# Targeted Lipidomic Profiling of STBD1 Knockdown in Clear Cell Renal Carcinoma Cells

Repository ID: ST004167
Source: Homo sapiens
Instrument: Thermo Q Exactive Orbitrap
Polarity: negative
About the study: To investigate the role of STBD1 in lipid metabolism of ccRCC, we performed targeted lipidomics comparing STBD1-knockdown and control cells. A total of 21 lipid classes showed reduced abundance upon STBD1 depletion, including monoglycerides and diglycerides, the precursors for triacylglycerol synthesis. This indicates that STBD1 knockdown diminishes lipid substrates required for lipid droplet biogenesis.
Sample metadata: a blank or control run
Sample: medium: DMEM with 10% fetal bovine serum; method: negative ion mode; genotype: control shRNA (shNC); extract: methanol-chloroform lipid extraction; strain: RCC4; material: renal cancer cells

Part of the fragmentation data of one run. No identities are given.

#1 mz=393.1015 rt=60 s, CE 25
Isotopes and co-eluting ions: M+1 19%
m/z 99.924/16%  101.105/3%  104.952/3%  115.919/4%  116.927/17%  171.946/42%  320.073/12%  336.032/4%  375.088/3%  393.102/100%

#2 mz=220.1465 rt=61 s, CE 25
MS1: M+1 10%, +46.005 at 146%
m/z 92.038/1%  197.856/1%  205.124/1%  220.147/100%

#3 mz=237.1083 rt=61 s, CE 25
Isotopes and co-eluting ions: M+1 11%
m/z 97.929/2%  99.924/4%  193.122/9%  219.099/4%  237.109/100%

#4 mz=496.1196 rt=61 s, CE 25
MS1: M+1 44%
m/z 99.924/4%  104.869/5%  115.919/5%  116.927/7%  232.828/3%  335.300/3%  496.120/100%

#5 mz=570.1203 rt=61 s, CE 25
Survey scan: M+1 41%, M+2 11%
m/z 99.924/100%  105.124/25%  109.032/23%  498.137/66%

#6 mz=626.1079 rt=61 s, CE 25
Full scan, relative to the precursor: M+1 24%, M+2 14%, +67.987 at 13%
m/z 103.918/32%  169.023/17%  229.952/76%  380.315/20%  394.034/16%  500.111/19%  558.118/100%  581.276/48%  581.361/38%

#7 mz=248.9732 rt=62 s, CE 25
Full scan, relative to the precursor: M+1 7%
m/z 112.984/2%  248.973/100%

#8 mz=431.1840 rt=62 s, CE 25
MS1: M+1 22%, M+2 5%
m/z 90.042/30%  115.919/31%  158.975/100%  213.193/27%  226.963/35%  298.358/31%  313.840/35%  400.049/39%

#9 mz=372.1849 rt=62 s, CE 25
m/z 100.932/27%  115.919/100%  116.927/24%  312.165/3%  354.173/5%  372.186/11%

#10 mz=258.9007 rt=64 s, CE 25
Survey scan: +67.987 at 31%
m/z 99.924/20%  200.858/100%

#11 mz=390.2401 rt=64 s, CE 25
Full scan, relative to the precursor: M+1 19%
m/z 171.802/2%  290.045/2%  323.832/2%  336.713/2%  353.261/2%  390.240/100%

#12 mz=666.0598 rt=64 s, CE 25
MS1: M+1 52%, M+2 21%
m/z 285.871/2%  339.336/2%  482.463/2%  567.476/2%  577.149/3%  599.571/2%  612.351/2%  621.502/2%  643.807/2%  666.060/100%

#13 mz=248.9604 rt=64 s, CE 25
m/z 112.984/100%

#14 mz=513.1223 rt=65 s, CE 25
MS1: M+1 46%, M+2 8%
m/z 100.932/29%  115.919/100%  116.927/28%  196.954/3%  361.037/3%  513.122/15%

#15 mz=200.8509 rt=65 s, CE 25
m/z 99.924/100%

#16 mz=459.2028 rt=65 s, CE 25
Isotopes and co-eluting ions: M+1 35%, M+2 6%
m/z 88.937/89%  120.936/88%  137.918/86%  146.845/85%  257.284/82%  409.954/100%

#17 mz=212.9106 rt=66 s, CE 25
m/z 102.858/3%  115.919/4%  118.923/100%  123.978/3%  145.061/7%  169.086/4%  169.123/7%  212.910/99%

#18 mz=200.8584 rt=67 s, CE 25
m/z 99.924/20%  200.859/100%

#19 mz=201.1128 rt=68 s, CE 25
m/z 99.924/100%  100.925/6%  201.113/5%

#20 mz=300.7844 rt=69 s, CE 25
m/z 199.851/100%  200.851/16%

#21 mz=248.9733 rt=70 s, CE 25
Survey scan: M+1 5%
m/z 248.919/1%  248.973/100%  249.016/1%  249.026/1%

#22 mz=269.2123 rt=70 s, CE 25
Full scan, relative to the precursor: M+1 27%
m/z 137.150/8%  200.858/10%  200.880/9%  269.212/100%

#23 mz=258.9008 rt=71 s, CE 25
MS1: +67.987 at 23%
m/z 99.924/19%  200.858/100%

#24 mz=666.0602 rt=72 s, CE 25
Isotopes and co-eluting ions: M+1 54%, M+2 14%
m/z 79.087/1%  137.083/1%  323.095/1%  576.439/1%  613.270/1%  631.599/2%  666.060/100%

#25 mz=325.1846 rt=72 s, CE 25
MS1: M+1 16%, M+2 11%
m/z 199.850/21%  220.846/3%  304.158/4%  325.184/100%

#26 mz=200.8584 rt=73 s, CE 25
m/z 99.924/19%  200.859/100%

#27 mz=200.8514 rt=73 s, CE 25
m/z 99.924/100%

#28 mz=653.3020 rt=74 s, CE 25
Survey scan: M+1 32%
m/z 78.957/8%  97.890/5%  165.901/6%  312.235/6%  407.116/7%  529.139/7%  653.301/100%

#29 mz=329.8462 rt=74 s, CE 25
m/z 99.924/13%  162.130/8%  199.851/14%  225.798/100%  243.809/19%

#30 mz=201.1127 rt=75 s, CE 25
m/z 99.924/100%  100.925/5%  201.112/7%

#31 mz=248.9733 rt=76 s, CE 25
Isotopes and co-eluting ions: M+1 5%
m/z 248.919/1%  248.973/100%  249.016/1%  249.027/1%

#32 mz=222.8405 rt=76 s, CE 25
m/z 99.924/19%  199.850/31%  222.840/100%

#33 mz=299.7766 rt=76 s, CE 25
m/z 116.928/4%  199.851/49%  299.776/100%

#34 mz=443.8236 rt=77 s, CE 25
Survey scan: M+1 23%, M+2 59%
m/z 116.927/14%  130.110/6%  175.075/8%  190.156/8%  199.851/100%  206.171/7%  325.724/12%  344.369/10%

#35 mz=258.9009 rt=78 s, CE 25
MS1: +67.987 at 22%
m/z 99.924/20%  200.858/100%

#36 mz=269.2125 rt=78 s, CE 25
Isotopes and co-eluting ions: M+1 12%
m/z 127.046/7%  186.051/8%  193.240/8%  200.859/17%  200.880/17%  213.951/8%  241.026/9%  269.212/100%

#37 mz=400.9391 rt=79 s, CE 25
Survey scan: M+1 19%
m/z 76.983/28%  100.932/25%  115.919/100%  119.146/27%  133.835/26%  200.859/45%  216.772/26%  224.266/27%  259.137/29%  378.019/27%

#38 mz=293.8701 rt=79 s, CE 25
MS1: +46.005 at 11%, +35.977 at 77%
m/z 97.477/89%  128.517/53%  183.403/53%  200.858/100%

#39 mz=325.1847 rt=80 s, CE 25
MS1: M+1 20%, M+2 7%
m/z 137.068/5%  174.956/5%  199.851/19%  220.847/6%  325.184/100%

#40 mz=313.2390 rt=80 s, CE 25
m/z 75.007/26%  100.932/50%  115.920/100%  144.922/61%  200.859/29%  313.239/25%

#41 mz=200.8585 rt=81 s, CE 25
m/z 99.924/20%  200.859/100%

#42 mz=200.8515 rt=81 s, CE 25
m/z 99.924/100%

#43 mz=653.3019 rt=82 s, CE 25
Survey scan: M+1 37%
m/z 94.995/7%  173.158/8%  185.041/7%  269.136/7%  417.423/7%  500.372/8%  521.937/7%  616.214/8%  653.302/100%

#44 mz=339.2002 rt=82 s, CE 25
m/z 98.938/9%  113.925/10%  115.919/17%  128.101/5%  156.980/9%  158.975/14%  219.047/5%  220.845/36%  282.353/5%  339.200/100%

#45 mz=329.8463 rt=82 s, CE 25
m/z 99.924/18%  108.140/10%  225.798/100%  243.809/35%

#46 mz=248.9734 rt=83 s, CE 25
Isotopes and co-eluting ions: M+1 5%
m/z 248.919/1%  248.931/1%  248.973/100%  249.016/1%  249.026/1%

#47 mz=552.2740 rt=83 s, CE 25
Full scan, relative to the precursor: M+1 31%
m/z 111.840/27%  327.233/100%  394.240/29%  423.066/30%

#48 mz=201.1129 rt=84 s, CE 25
m/z 99.924/100%  100.925/6%  201.113/8%

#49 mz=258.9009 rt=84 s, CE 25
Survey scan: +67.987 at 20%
m/z 99.924/19%  200.858/100%

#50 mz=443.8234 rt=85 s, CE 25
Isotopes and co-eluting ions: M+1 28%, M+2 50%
m/z 153.142/15%  185.207/15%  199.850/100%  247.854/15%  278.760/14%  365.286/14%  371.081/14%

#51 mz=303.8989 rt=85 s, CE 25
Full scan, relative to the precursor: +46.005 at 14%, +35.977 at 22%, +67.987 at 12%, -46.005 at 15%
m/z 90.040/96%  110.908/100%  137.104/95%  247.974/93%  286.126/90%

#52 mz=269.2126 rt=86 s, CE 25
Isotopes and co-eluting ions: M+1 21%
m/z 120.966/7%  200.880/8%  220.057/7%  225.222/13%  227.756/7%  269.212/100%

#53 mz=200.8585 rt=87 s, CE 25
m/z 99.924/21%  115.920/1%  200.859/100%

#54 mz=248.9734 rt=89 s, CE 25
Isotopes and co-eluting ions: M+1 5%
m/z 248.920/1%  248.932/1%  248.973/100%  249.016/1%  249.027/1%

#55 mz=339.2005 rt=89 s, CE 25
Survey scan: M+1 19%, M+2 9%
m/z 113.925/10%  115.919/10%  156.980/8%  158.975/5%  220.846/28%  248.826/4%  339.200/100%

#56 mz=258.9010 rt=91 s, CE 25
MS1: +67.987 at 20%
m/z 99.924/19%  200.858/100%

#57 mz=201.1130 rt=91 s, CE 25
m/z 99.924/100%  100.925/5%  139.112/4%  201.113/15%

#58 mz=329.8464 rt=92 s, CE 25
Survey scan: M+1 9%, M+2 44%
m/z 99.924/21%  134.941/18%  225.798/100%  243.809/30%

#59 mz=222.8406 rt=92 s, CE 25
m/z 99.924/18%  130.935/2%  199.850/35%  200.853/2%  222.840/100%

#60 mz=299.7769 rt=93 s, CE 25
m/z 85.740/10%  97.476/13%  97.482/16%  102.506/10%  121.701/13%  199.851/59%  299.776/100%

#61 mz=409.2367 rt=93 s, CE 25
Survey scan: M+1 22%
m/z 79.445/19%  97.477/30%  97.482/18%  102.059/19%  106.333/16%  106.915/18%  109.665/17%  241.217/100%  309.577/19%

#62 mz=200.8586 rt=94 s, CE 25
m/z 99.924/20%  115.919/1%  139.112/1%  200.859/100%

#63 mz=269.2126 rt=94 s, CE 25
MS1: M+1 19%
m/z 117.967/8%  141.088/8%  167.990/10%  200.880/9%  269.212/100%

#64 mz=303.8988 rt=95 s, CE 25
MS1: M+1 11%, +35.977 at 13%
m/z 88.533/52%  93.495/56%  97.479/100%

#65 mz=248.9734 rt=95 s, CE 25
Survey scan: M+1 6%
m/z 248.920/1%  248.973/100%  249.016/1%  249.027/1%

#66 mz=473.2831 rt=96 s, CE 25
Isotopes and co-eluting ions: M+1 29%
m/z 169.885/4%  285.083/4%  374.708/4%  473.283/100%

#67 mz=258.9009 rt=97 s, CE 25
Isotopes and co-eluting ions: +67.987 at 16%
m/z 99.924/19%  200.858/100%

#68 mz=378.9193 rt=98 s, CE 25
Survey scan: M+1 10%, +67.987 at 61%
m/z 86.064/11%  174.955/100%  190.041/12%  197.002/15%  242.943/24%  316.317/14%

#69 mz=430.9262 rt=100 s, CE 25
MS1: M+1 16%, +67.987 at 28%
m/z 97.479/72%  99.023/46%  103.247/53%  129.376/55%  158.975/100%  221.970/44%  244.540/46%  281.675/46%

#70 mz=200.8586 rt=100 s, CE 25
m/z 99.924/21%  115.919/1%  139.112/1%  200.859/100%

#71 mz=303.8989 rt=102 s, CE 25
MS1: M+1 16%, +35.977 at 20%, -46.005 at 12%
m/z 75.316/48%  95.370/44%  97.479/100%  119.335/43%  119.615/38%  124.577/43%  128.746/38%  141.856/40%  154.665/40%  169.167/42%

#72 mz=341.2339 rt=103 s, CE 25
m/z 75.007/4%  99.924/5%  100.932/30%  115.919/61%  116.927/4%  158.975/62%  199.851/5%  222.841/100%  223.840/11%  297.244/12%

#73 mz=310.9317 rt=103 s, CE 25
m/z 164.276/10%  174.955/100%  205.907/11%

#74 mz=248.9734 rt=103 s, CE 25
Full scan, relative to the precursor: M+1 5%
m/z 248.919/1%  248.973/100%  249.016/1%  249.027/1%

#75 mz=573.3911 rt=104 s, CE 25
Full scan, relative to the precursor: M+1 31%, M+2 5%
m/z 242.080/4%  288.260/4%  288.293/100%  513.369/36%

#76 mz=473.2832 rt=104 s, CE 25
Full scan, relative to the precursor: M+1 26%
m/z 104.041/5%  105.005/4%  337.252/5%  468.878/5%  473.283/100%

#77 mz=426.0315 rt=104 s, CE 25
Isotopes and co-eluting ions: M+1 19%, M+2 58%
m/z 88.769/8%  105.258/9%  156.566/9%  356.284/9%  400.388/11%  426.030/100%

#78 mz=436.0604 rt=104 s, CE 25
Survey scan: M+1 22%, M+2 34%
m/z 145.030/12%  162.846/11%  169.007/9%  249.031/12%  299.035/12%  307.271/10%  391.062/100%  436.061/32%

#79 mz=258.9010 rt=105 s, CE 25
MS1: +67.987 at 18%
m/z 99.924/18%  200.858/100%

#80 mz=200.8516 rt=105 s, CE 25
m/z 99.924/100%  115.919/3%  139.112/6%

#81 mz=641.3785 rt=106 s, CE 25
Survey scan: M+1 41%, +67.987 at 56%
m/z 75.071/10%  112.984/100%  136.145/10%  194.815/10%  205.979/11%  342.965/10%

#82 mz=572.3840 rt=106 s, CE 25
m/z 161.839/17%  206.087/20%  287.286/100%  435.393/21%  472.431/19%  512.364/55%

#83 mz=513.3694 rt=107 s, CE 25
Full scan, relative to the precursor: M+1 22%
m/z 224.069/8%  288.293/100%  513.369/27%

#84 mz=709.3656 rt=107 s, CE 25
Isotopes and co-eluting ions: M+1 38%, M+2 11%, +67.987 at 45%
m/z 112.984/100%  180.973/11%  302.989/5%  532.595/6%  686.130/6%

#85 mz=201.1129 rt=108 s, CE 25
m/z 99.924/100%  100.924/6%  115.919/4%  139.112/13%  143.107/4%  157.087/4%  157.123/5%  183.102/4%  201.113/46%

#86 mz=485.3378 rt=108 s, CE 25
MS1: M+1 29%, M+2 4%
m/z 288.259/3%  288.293/100%  485.335/8%

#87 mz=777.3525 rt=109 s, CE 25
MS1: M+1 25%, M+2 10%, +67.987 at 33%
m/z 76.026/6%  112.984/100%  119.907/6%  154.087/7%  176.210/6%  248.961/11%  261.888/7%  458.039/11%  518.147/7%

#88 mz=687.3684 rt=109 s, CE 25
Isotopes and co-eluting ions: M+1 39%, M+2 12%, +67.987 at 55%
m/z 100.932/36%  115.919/78%  158.975/100%  593.615/9%

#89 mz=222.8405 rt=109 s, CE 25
m/z 99.924/22%  99.930/6%  99.960/6%  162.893/6%  163.888/6%  182.892/5%  190.888/8%  199.851/27%  222.840/100%

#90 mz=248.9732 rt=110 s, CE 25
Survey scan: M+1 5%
m/z 248.919/1%  248.973/100%  249.016/1%  249.027/1%

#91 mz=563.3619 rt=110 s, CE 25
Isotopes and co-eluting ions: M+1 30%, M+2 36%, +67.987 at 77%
m/z 183.058/12%  195.125/10%  267.817/12%  288.293/100%  513.369/83%

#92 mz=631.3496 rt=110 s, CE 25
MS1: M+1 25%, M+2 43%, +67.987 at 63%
m/z 97.477/57%  102.956/100%  105.531/13%  152.756/11%  155.481/12%  258.651/13%  271.330/12%  404.365/13%

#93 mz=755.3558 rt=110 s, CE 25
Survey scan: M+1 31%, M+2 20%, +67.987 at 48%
m/z 100.931/21%  115.919/39%  158.975/100%  203.254/12%  303.328/15%  385.403/11%  422.358/13%  533.328/12%

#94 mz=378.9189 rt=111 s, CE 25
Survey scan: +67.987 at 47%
m/z 97.479/28%  174.955/100%  225.552/20%  232.670/18%  233.034/19%  242.943/31%

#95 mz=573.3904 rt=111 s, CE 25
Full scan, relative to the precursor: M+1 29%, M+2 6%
m/z 224.069/10%  288.293/100%  513.369/77%

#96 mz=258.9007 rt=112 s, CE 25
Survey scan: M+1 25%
m/z 99.924/17%  146.938/5%  200.858/100%

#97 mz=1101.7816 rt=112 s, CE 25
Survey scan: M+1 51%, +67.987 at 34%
m/z 288.292/40%  295.309/9%  513.368/100%  576.938/8%  630.357/8%  895.889/10%  909.876/8%

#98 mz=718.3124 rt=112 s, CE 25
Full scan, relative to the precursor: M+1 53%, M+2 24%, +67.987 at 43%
m/z 75.026/27%  134.113/29%  165.164/27%  342.005/51%  345.198/28%  463.808/37%  569.305/31%  613.294/57%  658.292/100%

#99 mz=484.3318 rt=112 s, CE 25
m/z 196.038/7%  248.298/5%  287.286/100%  412.794/5%  471.725/7%  484.334/26%

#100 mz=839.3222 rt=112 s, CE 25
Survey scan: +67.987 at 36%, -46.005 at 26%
m/z 174.955/100%  218.135/14%  242.943/42%  306.982/14%  449.846/15%  489.473/14%  802.686/17%
